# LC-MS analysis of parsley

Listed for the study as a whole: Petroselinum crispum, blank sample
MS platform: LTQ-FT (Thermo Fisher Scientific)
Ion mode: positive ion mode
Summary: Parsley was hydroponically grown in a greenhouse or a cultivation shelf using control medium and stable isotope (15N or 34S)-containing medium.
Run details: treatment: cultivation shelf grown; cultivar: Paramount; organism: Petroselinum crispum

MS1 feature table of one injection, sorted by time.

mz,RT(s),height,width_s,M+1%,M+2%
748.640,3144,3.4e4,51,-,-
563.835,3144,2.4e4,122,-,-
196.017,3144,1.3e4,51,-,-
744.284,3155,1.1e5,25,40,-
519.214,3155,4.5e4,34,-,-
612.648,3155,3.6e4,126,-,-
562.074,3155,3.3e4,41,-,-
1105.759,3155,2.3e4,45,-,-
849.241,3159,1.7e5,41,38,-
775.285,3159,4.8e4,30,-,-
750.206,3159,3.9e4,250,-,-
340.153,3159,3.0e4,30,-,-
685.255,3164,1.1e5,24,36,-
714.273,3164,1.0e5,20,-,-
835.263,3164,3.6e4,20,-,-
847.054,3164,1.8e4,30,-,-
566.251,3174,1.5e5,21,-,-
495.146,3174,1.0e5,25,-,-
511.119,3174,9.2e4,20,-,-
436.666,3174,7.1e4,45,-,-
259.092,3174,3.5e4,140,-,-
524.175,3174,1.4e4,45,-,-
518.464,3180,2.5e4,60,-,-
847.071,3184,2.4e4,91,-,-
964.821,3189,4.6e4,69,-,-
312.129,3189,2.5e4,160,-,-
845.068,3189,1.8e4,56,-,-
856.299,3194,1.4e5,24,-,-
635.159,3194,1.3e5,19,-,-
344.139,3194,1.1e5,15,-,-
687.273,3194,1.1e5,24,-,-
653.220,3194,7.6e4,30,-,-
903.355,3194,3.5e4,45,-,-
452.177,3199,1.3e5,50,55,-
919.261,3199,1.1e5,19,-,-
903.342,3199,4.8e4,55,-,-
673.219,3199,2.6e4,182,-,-
479.155,3204,9.4e4,19,-,-
908.329,3204,7.6e4,28,-,-
551.306,3204,5.9e4,24,-,-
582.249,3204,4.7e4,37,-,-
496.179,3204,4.3e4,18,-,-
872.320,3204,4.0e4,24,-,-
566.156,3204,1.8e4,29,-,-
518.259,3208,3.5e4,25,-,-
172.079,3208,2.9e4,69,-,-
845.263,3217,1.3e5,18,52,-
490.192,3217,4.7e4,23,-,-
605.110,3217,3.4e4,25,-,-
742.366,3221,1.8e4,19,-,-
614.339,3224,7.3e4,61,-,-
429.174,3224,6.0e4,32,-,-
562.953,3224,4.5e4,513,-,-
579.256,3224,3.8e4,15,-,-
996.435,3224,3.8e4,11,-,-
772.296,3224,3.1e4,37,-,-
681.211,3224,2.6e4,11,-,-
460.759,3224,2.1e4,37,-,-
613.693,3224,1.9e4,66,-,-
453.178,3224,1.6e4,42,-,-
974.531,3227,1.7e5,15,55,-
1137.080,3227,1.5e5,11,36,-
1039.033,3227,1.5e5,11,73,-
607.754,3227,1.3e5,19,65,-
1248.601,3227,9.8e4,15,70,-
795.452,3227,9.5e4,15,50,-
633.397,3227,6.3e4,11,-,-
483.133,3227,5.8e4,11,-,-
958.008,3227,5.6e4,11,-,-
1147.522,3227,5.2e4,11,-,-
964.827,3227,4.4e4,235,-,-
519.213,3227,4.3e4,61,-,-
815.238,3227,3.8e4,33,-,-
339.091,3227,3.6e4,15,-,-
610.567,3227,2.4e4,198,-,-
609.254,3227,2.1e4,11,-,-
341.161,3229,7.3e4,15,-,-
681.313,3229,5.9e4,27,-,-
747.087,3229,3.1e4,130,-,-
584.264,3232,7.9e4,17,-,-
859.275,3232,6.4e4,17,-,-
843.280,3232,2.4e4,61,-,-
598.272,3236,6.0e4,17,-,-
856.302,3246,4.1e4,20,-,-
612.645,3246,2.9e4,49,-,-
518.838,3250,1.8e4,33,-,-
665.170,3255,9.1e4,19,-,-
253.086,3255,1.4e4,97,-,-
678.315,3260,1.2e5,18,-,-
880.304,3260,2.6e4,48,-,-
466.288,3260,2.3e4,39,-,-
518.087,3260,1.8e4,80,-,-
845.261,3265,1.4e5,24,44,-
972.318,3265,2.5e4,63,-,-
743.285,3273,1.2e5,14,-,-
884.331,3273,2.0e4,39,-,-
414.122,3285,5.9e4,41,-,-
436.163,3289,1.5e5,49,46,-
1122.353,3289,1.8e4,36,-,-
816.312,3294,1.7e5,42,40,17
730.332,3294,1.0e5,25,-,-
429.173,3294,4.8e4,36,-,-
843.098,3294,3.8e4,74,-,-
872.319,3294,2.6e4,49,-,-
538.257,3299,4.8e4,36,-,-
962.247,3299,3.6e4,78,-,-
1005.264,3304,1.6e5,27,49,-
967.432,3304,3.1e4,54,-,-
677.021,3309,2.7e4,299,-,-
714.291,3315,9.8e4,16,-,-
391.283,3315,3.1e4,245,-,-
831.232,3321,1.2e5,20,-,-
611.281,3321,7.7e4,25,-,-
678.318,3330,5.9e4,12,-,-
296.222,3330,3.6e4,34,-,-
708.288,3334,8.0e4,26,-,-
650.310,3338,8.7e4,30,35,-
892.336,3338,5.8e4,21,-,-
796.288,3338,4.0e4,32,-,-
436.667,3338,2.0e4,29,-,-
433.233,3342,9.0e4,19,-,-
664.300,3353,1.2e5,30,31,-
685.258,3353,5.9e4,38,-,-
757.279,3353,5.1e4,17,-,-
343.132,3353,4.6e4,22,-,-
348.667,3353,3.8e4,22,-,-
519.212,3353,3.3e4,83,-,-
584.263,3359,1.4e5,25,29,-
582.248,3359,7.2e4,29,24,-
580.232,3364,7.7e4,23,-,-
614.345,3364,4.9e4,62,-,-
634.214,3364,3.2e4,19,-,-
518.463,3364,1.9e4,115,-,-
503.286,3368,7.1e4,17,37,-
790.305,3368,5.2e4,41,-,-
600.260,3368,3.2e4,17,-,-
612.647,3368,2.6e4,156,-,-
617.183,3368,2.5e4,17,-,-
615.795,3372,1.3e4,61,-,-
1051.354,3376,3.0e4,35,-,-
508.246,3382,3.1e4,18,-,-
278.211,3382,2.5e4,30,-,-
774.310,3388,6.5e4,22,-,-
710.306,3388,2.8e4,51,-,-
747.087,3388,2.4e4,53,-,-
454.242,3394,5.1e4,30,-,-
959.677,3394,2.3e4,65,-,-
1122.372,3394,2.1e4,72,-,-
675.756,3394,1.8e4,39,-,-
199.029,3394,1.3e4,164,-,-
183.086,3398,1.1e5,1311,-,-
439.356,3398,9.9e4,13,-,-
614.327,3398,4.7e4,90,-,-
828.311,3398,4.1e4,30,-,-
436.232,3402,6.4e4,30,-,-
481.139,3402,2.1e4,47,-,-
616.290,3407,7.4e4,31,-,-
584.256,3407,2.2e4,49,-,-
756.255,3407,2.2e4,32,-,-
537.279,3413,3.6e4,36,-,-
312.128,3413,1.6e4,71,-,-
348.667,3419,7.9e4,24,-,-
696.328,3419,7.2e4,18,-,-
804.320,3419,4.3e4,30,-,-
552.691,3419,1.3e4,66,-,-
724.323,3425,9.4e4,18,-,-
685.258,3425,2.3e4,43,-,-
518.093,3425,1.5e4,34,-,-
797.295,3425,1.3e4,32,-,-
437.263,3437,7.2e4,24,-,-
846.326,3437,2.2e4,30,-,-
835.247,3443,3.5e4,36,-,-
592.374,3448,1.7e5,22,-,-
885.205,3448,1.4e5,16,-,-
650.308,3454,1.2e5,16,-,-
581.270,3454,8.6e4,27,-,-
453.259,3454,4.3e4,16,-,-
962.244,3454,3.0e4,66,-,-
566.252,3459,1.7e5,15,28,-
648.294,3459,7.8e4,21,-,-
780.290,3459,6.2e4,32,-,-
814.296,3459,4.3e4,105,-,-
750.204,3459,3.0e4,116,-,-
967.422,3459,3.0e4,373,-,-
516.973,3459,2.7e4,94,-,-
835.269,3459,2.4e4,37,-,-
723.259,3459,2.2e4,37,-,-
518.838,3459,2.2e4,128,-,-
518.280,3459,1.9e4,21,-,-
724.323,3464,1.1e5,21,-,-
479.348,3464,3.1e4,21,-,-
482.102,3464,1.7e4,37,-,-
796.284,3469,3.9e4,73,31,-
610.563,3469,1.9e4,94,-,-
819.270,3475,5.3e4,21,-,-
815.305,3475,2.2e4,55,-,-
453.138,3480,1.4e5,27,-,-
470.165,3480,1.1e5,22,-,-
305.101,3480,1.1e5,27,-,-
371.669,3480,7.2e4,16,-,-
